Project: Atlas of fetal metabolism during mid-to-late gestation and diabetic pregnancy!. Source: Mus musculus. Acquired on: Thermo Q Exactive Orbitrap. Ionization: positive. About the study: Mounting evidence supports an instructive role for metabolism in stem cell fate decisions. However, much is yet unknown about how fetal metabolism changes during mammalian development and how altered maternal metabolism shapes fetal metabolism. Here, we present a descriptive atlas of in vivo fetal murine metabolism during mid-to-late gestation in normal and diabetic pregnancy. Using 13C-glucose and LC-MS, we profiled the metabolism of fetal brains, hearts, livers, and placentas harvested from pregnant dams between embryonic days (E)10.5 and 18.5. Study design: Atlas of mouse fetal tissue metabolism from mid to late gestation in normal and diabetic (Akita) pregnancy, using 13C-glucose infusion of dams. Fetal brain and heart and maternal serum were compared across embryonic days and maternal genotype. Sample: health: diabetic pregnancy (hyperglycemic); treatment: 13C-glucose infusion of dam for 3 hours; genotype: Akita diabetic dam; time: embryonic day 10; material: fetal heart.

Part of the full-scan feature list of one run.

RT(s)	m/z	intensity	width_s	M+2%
355	752.3642	4.2e4	32	-
355	245.1235	4.0e4	29	-
355	211.1046	2.3e4	16	-
355	182.1066	2.3e4	26	-
355	428.2051	1.8e4	16	-
355	336.1918	1.5e4	38	-
358	122.0807	3.1e5	13	-
358	138.0521	2.7e5	23	-
358	286.1750	1.3e5	32	-
358	212.1752	7.9e4	51	-
358	157.0968	7.0e4	42	-
358	343.2327	6.7e4	26	-
358	113.1077	5.4e4	23	-
358	498.2787	4.5e4	32	-
358	354.0771	4.0e4	19	-
358	253.1151	2.9e4	13	-
358	154.0262	2.6e4	19	-
358	371.1208	2.1e4	16	-
358	343.1850	1.8e4	20	-
358	294.1800	1.5e4	20	-
361	136.0753	2.7e5	33	-
361	116.0807	1.9e5	26	-
361	288.2019	1.0e5	26	-
361	309.1466	9.6e4	29	-
361	284.0977	8.3e4	45	-
361	445.1632	7.9e4	36	-
361	260.1960	7.6e4	29	-
361	160.0341	7.1e4	26	-
361	130.1589	7.0e4	29	-
361	203.1020	5.4e4	48	-
361	219.1333	4.9e4	42	-
361	282.1453	4.7e4	38	-
361	90.0917	3.8e4	68	-
361	360.0777	3.8e4	20	-
361	172.1198	3.7e4	23	-
361	306.0797	2.6e4	16	-
361	365.2057	2.4e4	206	-
361	428.2375	2.3e4	26	-
361	639.3373	2.0e4	26	-
364	250.0501	2.6e5	33	9
364	165.0542	2.4e5	33	-
364	146.0807	1.0e5	29	-
364	248.1231	8.4e4	32	-
364	226.0442	6.6e4	26	-
364	116.0908	5.6e4	32	-
364	119.0489	4.2e4	32	-
364	332.1690	3.8e4	29	-
364	358.2260	3.1e4	102	-
364	115.9660	2.9e4	20	-
364	215.1748	2.6e4	16	-
364	468.2420	2.5e4	87	-
364	174.1483	2.1e4	48	-
364	297.1434	2.1e4	20	-
364	182.0156	1.9e4	16	-
364	81.0451	1.8e4	16	-
368	143.0812	2.9e5	29	-
368	116.0883	2.4e5	35	-
368	116.0764	2.1e5	35	-
368	115.0503	1.2e5	39	-
368	234.1327	7.9e4	67	-
368	247.0704	7.2e4	23	-
368	147.0436	4.4e4	36	-
368	123.0402	3.5e4	108	-
368	123.0439	3.5e4	29	-
368	209.0680	3.5e4	33	-
368	204.0625	3.3e4	20	-
368	182.0539	3.0e4	29	-
368	156.1016	1.3e4	19	-
371	162.0567	2.2e5	26	-
371	254.1226	1.5e5	23	-
371	162.0847	1.0e5	29	-
371	161.0916	9.7e4	32	-
371	160.1251	8.8e4	13	-
371	347.0936	7.9e4	26	-
371	122.0662	7.6e4	13	-
371	279.0999	6.3e4	29	-
371	122.0450	5.9e4	16	-
371	117.0772	5.4e4	29	-
371	160.1519	2.9e4	16	-
371	369.2117	2.7e4	29	-
371	204.0087	2.7e4	26	-
371	182.1090	2.6e4	19	-
371	364.0907	2.6e4	16	-
371	160.1608	2.4e4	23	-
371	558.1798	2.3e4	20	-
374	162.1049	3.0e5	26	-
374	162.1030	1.2e5	29	-
374	160.0796	6.3e4	20	-
374	393.1672	5.8e4	36	-
374	199.0960	4.2e4	23	-
374	162.0809	3.8e4	23	-
374	274.1864	3.8e4	26	-
374	246.0753	3.2e4	16	-
374	549.2199	2.8e4	29	-
374	178.1069	2.4e4	29	-
374	201.1228	2.4e4	42	-
374	243.1079	2.1e4	32	-
374	200.2003	1.6e4	36	-
374	153.0907	1.5e4	16	-
377	163.1092	1.8e5	26	-
377	188.0347	1.1e5	26	-
377	148.0422	6.9e4	23	-
377	122.0674	5.8e4	10	-
377	139.0175	4.9e4	108	-
377	231.0621	3.5e4	36	-
377	164.0663	3.4e4	105	-
377	170.0667	3.2e4	26	-
377	123.0781	2.8e4	16	-
377	377.1395	2.6e4	16	-
377	246.1805	2.4e4	16	-
377	151.1113	2.0e4	45	-
377	338.0732	2.0e4	26	-
377	120.1018	1.7e4	13	-
381	162.1215	1.3e5	19	-
381	258.1188	1.3e5	45	-
381	162.1008	8.6e4	23	-
381	146.1648	6.8e4	49	-
381	353.1542	6.8e4	26	-
381	386.0975	5.8e4	26	-
381	458.1848	4.2e4	23	-
381	160.1860	4.1e4	29	-
381	256.0808	3.8e4	29	-
381	213.0629	3.2e4	19	-
381	342.2010	2.6e4	23	-
381	149.0261	2.5e4	23	-
381	104.0825	1.8e4	26	-
381	146.1367	1.8e4	19	-
384	315.1573	2.5e5	26	-
384	197.0891	1.3e5	23	-
384	162.1661	1.3e5	29	-
384	471.1603	9.1e4	23	-
384	162.0989	9.1e4	29	-
384	162.0829	7.3e4	26	-
384	385.1272	6.8e4	16	-
384	162.1241	5.7e4	26	-
384	160.1081	5.5e4	23	-
384	160.1045	2.5e4	23	-
384	359.1648	2.0e4	13	-
387	364.1158	2.3e5	22	-
387	203.0520	2.2e5	13	-
387	341.1543	1.0e5	16	-
387	229.1175	8.2e4	39	-
387	299.3046	7.8e4	48	-
387	161.0554	7.8e4	16	-
387	256.2627	7.1e4	68	-
387	352.1003	7.0e4	29	-
387	276.0470	6.2e4	19	-
387	222.1330	5.9e4	19	-
387	292.0344	4.9e4	13	-
387	183.0507	4.6e4	19	-
387	240.1072	3.4e4	13	-
387	230.1129	3.1e4	29	-
387	112.0757	2.5e4	19	-
387	235.1169	2.4e4	96	-
387	145.0604	2.2e4	52	-
387	182.0443	2.1e4	13	-
387	110.0713	1.9e4	26	-
387	187.0960	1.8e4	22	-
390	175.0962	3.0e5	16	-
390	202.0705	2.2e5	16	-
390	205.0676	2.1e5	16	-
390	154.0494	2.1e5	16	-
390	157.0856	2.0e5	13	-
390	212.1757	1.4e5	26	-
390	155.0447	1.3e5	16	-
390	224.0909	1.2e5	22	-
390	221.0177	1.2e5	13	-
390	247.1280	1.1e5	22	-
390	256.1647	1.1e5	71	-
390	338.3405	1.1e5	26	-
390	219.1220	9.9e4	13	-
390	193.0942	9.4e4	48	-
390	156.0399	8.7e4	22	-
390	269.0387	8.7e4	16	-
390	342.1383	7.6e4	32	-
390	184.0599	6.6e4	19	-
390	266.1224	5.8e4	19	-
390	196.0599	5.6e4	25	-
390	232.1169	5.4e4	22	-
390	201.1116	5.2e4	19	-
390	235.0919	4.6e4	16	-
390	314.0988	4.5e4	25	-
390	211.0877	3.6e4	13	-
390	141.0291	3.2e4	16	-
390	183.1012	2.8e4	19	-
390	171.1373	2.7e4	42	-
390	230.1015	2.6e4	29	-
390	80.9482	2.6e4	19	-
390	714.0262	2.4e4	19	-
390	180.0399	2.4e4	16	-
390	275.1338	2.2e4	22	-
390	164.0913	1.9e4	26	-
390	169.0855	1.5e4	22	-
394	212.0839	2.5e5	64	-
394	212.1279	2.1e5	74	-
394	212.0861	2.1e5	39	-
394	212.1049	1.6e5	58	-
394	142.0495	1.3e5	16	-
394	302.0987	1.2e5	13	-
394	408.1420	1.1e5	19	-
394	286.1136	9.3e4	26	-
394	307.0583	9.2e4	19	-
394	89.0349	6.7e4	19	-
394	212.0533	6.2e4	22	-
394	435.0777	5.4e4	13	-
394	277.0130	5.2e4	16	-
394	79.2277	4.3e4	29	-
394	344.0896	3.5e4	16	-
394	157.0240	3.4e4	16	-
394	204.0975	3.3e4	35	-
394	350.1199	3.2e4	23	-
394	163.0708	3.0e4	16	-
394	248.1120	3.0e4	38	-
394	245.1126	3.0e4	29	-
394	200.0661	2.9e4	13	-
394	160.0602	2.3e4	13	-
394	234.1078	2.0e4	19	-
394	85.0284	2.0e4	32	-
394	182.0556	1.9e4	29	-
394	224.1276	1.4e4	29	-
397	289.0479	1.9e5	26	-
397	210.0757	1.5e5	19	-
397	212.0579	1.2e5	25	-
397	250.0670	1.0e5	16	-
397	212.1162	8.0e4	22	-
397	79.4505	7.9e4	13	-
397	79.0066	7.8e4	9	-
397	212.0689	7.4e4	19	-
397	149.1281	5.1e4	23	-
397	232.0594	5.1e4	16	-
397	173.0207	5.0e4	13	-
397	212.1378	5.0e4	22	-
397	230.0413	4.4e4	13	-
397	213.0151	4.4e4	13	-
397	140.0451	4.0e4	19	-
397	262.1276	3.5e4	35	-
397	188.1027	3.4e4	29	-
397	445.0406	3.3e4	23	-
397	168.0686	2.8e4	48	-
397	304.0855	2.5e4	13	-
397	226.1074	2.4e4	35	-
397	349.0786	2.3e4	13	-
400	189.1060	2.9e5	32	-
400	220.1172	2.0e5	22	-
400	165.0754	1.9e5	32	37
400	203.0909	1.4e5	19	-
400	147.0648	9.3e4	35	-
400	206.1327	8.7e4	29	-
400	79.6724	8.5e4	13	-
400	212.0744	7.3e4	22	-
400	186.0961	7.0e4	32	-
400	322.1055	5.4e4	16	-
400	139.0750	4.8e4	23	-
400	141.9988	3.9e4	35	-
400	128.0565	3.5e4	19	-
400	380.0954	3.3e4	19	-
400	185.0554	2.1e4	13	-
400	143.0448	2.0e4	19	-
403	79.2287	3.2e5	13	-
403	349.1164	1.9e5	23	-
403	78.7850	1.3e5	13	-
403	129.0405	1.1e5	22	-
403	356.0899	5.2e4	19	-
403	332.0742	4.3e4	16	-
403	111.0441	3.6e4	35	-
403	203.1225	2.4e4	13	-
406	155.1539	3.1e5	23	-
406	176.1277	2.1e4	13	-
406	211.9838	2.1e4	29	-
406	143.1064	1.6e4	16	-
410	282.1175	1.4e5	26	19
410	290.1530	5.1e4	35	-
410	198.0102	2.9e4	32	-
410	153.1383	2.5e4	16	-
410	449.0472	2.0e4	16	-
413	212.0593	1.6e5	20	-
413	212.0142	1.2e5	36	-
413	288.1375	8.2e4	26	-
413	129.0544	7.6e4	32	-
413	714.5616	7.0e4	13	-
413	120.0492	6.6e4	16	-
413	712.9988	6.1e4	19	-
413	182.1900	6.0e4	26	-
413	220.0634	5.3e4	19	-
413	712.5642	5.2e4	16	-
413	171.0956	5.1e4	48	-
413	714.9959	5.1e4	16	-
413	292.1018	5.1e4	19	-
413	417.5539	4.4e4	19	-
413	278.0181	3.5e4	16	-
413	666.0512	3.4e4	13	-
413	472.5539	2.6e4	13	-
413	186.1485	2.5e4	16	-
413	473.5529	2.1e4	16	-
416	554.0554	3.5e5	22	39
416	342.0432	3.5e5	26	-
416	553.0572	3.4e5	22	-
416	79.6727	3.0e5	22	-
416	605.0600	2.9e5	22	101
416	78.7851	2.7e5	19	-
416	551.0600	2.7e5	22	-
416	283.0490	2.5e5	22	-
416	287.0431	2.5e5	26	-
416	658.0645	2.4e5	22	-
416	873.0728	2.2e5	19	-
416	875.0697	2.1e5	22	-
416	442.0587	2.0e5	22	-
416	874.0709	2.0e5	22	-
416	662.0585	1.9e5	22	-
416	723.0499	1.8e5	22	-
416	609.0539	1.7e5	22	34
416	872.0746	1.6e5	19	-
416	450.0466	1.6e5	22	-
416	495.0611	1.4e5	22	-
416	603.0630	1.4e5	22	-
416	181.0372	1.3e5	26	-
416	656.0680	1.2e5	19	-
416	218.0442	1.2e5	26	-
416	79.8946	1.2e5	22	-
416	310.1121	1.1e5	19	-
416	395.0466	1.0e5	22	-
416	120.1007	9.6e4	16	-
416	870.0775	9.1e4	16	-
416	664.0555	9.1e4	22	-
416	289.0401	8.7e4	19	-
416	263.2360	8.4e4	22	-
416	389.0556	8.0e4	22	-
416	505.0460	7.4e4	19	-
416	78.5633	6.1e4	19	-
416	713.5654	6.0e4	19	-
416	418.5527	5.7e4	16	-
416	274.0913	5.6e4	19	-
416	156.0512	4.4e4	16	-
416	420.5489	4.3e4	16	-
416	554.5558	4.1e4	16	-
416	194.0092	3.9e4	35	-
416	549.0630	3.9e4	19	-
416	872.5724	3.8e4	16	103
416	711.5685	3.7e4	16	-
416	725.0462	3.6e4	23	-
416	253.1105	3.4e4	19	-
416	80.1165	3.3e4	19	-
416	397.0433	3.2e4	19	-
416	558.0473	3.2e4	13	-
416	654.0699	3.0e4	13	-
416	231.1168	2.9e4	26	-
416	337.0498	2.9e4	19	-
416	294.2419	2.6e4	29	-
416	551.5596	2.6e4	13	-
416	254.1138	2.5e4	16	-
416	178.2645	2.2e4	19	-
419	288.2888	3.1e5	26	-
419	660.0611	2.4e5	26	-
419	391.0525	2.4e5	22	-
419	503.0494	2.1e5	22	-
419	297.2891	2.0e5	48	-
419	393.0497	1.8e5	22	-
419	550.0608	1.7e5	22	-
419	504.3222	1.7e5	52	-
419	404.2057	1.7e5	26	-
419	173.0918	1.3e5	29	-
419	120.0520	1.2e5	16	-
419	159.0509	1.1e5	19	-
419	871.0769	1.0e5	19	-
419	124.0869	9.8e4	253	-
419	278.2469	9.6e4	16	-
419	344.0404	9.4e4	22	-
419	713.1152	9.0e4	19	-
419	252.1072	8.2e4	26	-
419	447.0501	7.6e4	19	-
419	387.1790	7.3e4	22	-
419	711.1324	7.3e4	23	-
419	339.0472	7.1e4	19	-
419	502.3146	6.5e4	13	-
419	298.2733	6.4e4	26	-
419	419.5511	6.3e4	19	-
419	296.2573	6.1e4	39	-
419	720.0168	5.3e4	42	-
419	316.3200	5.0e4	29	-
419	878.0663	4.7e4	19	-
419	717.1245	4.5e4	48	-
419	716.0234	4.3e4	45	-
419	722.0138	4.2e4	29	-
419	232.0428	3.9e4	19	-
419	247.1395	3.6e4	22	-
419	443.0550	3.4e4	16	-
419	341.0438	3.4e4	19	-
419	739.5667	3.3e4	16	-
419	452.0435	3.2e4	19	-
419	209.9868	3.1e4	32	-
419	552.5579	2.8e4	19	-
419	206.0662	2.8e4	61	-
419	740.5643	2.7e4	16	-
419	152.1277	2.5e4	51	-
423	135.0664	3.3e5	26	-
423	74.0606	2.7e5	22	-
423	212.0109	9.5e4	60	-
423	378.0798	8.6e4	13	-
423	118.1227	7.2e4	19	-
423	223.0915	5.2e4	23	-
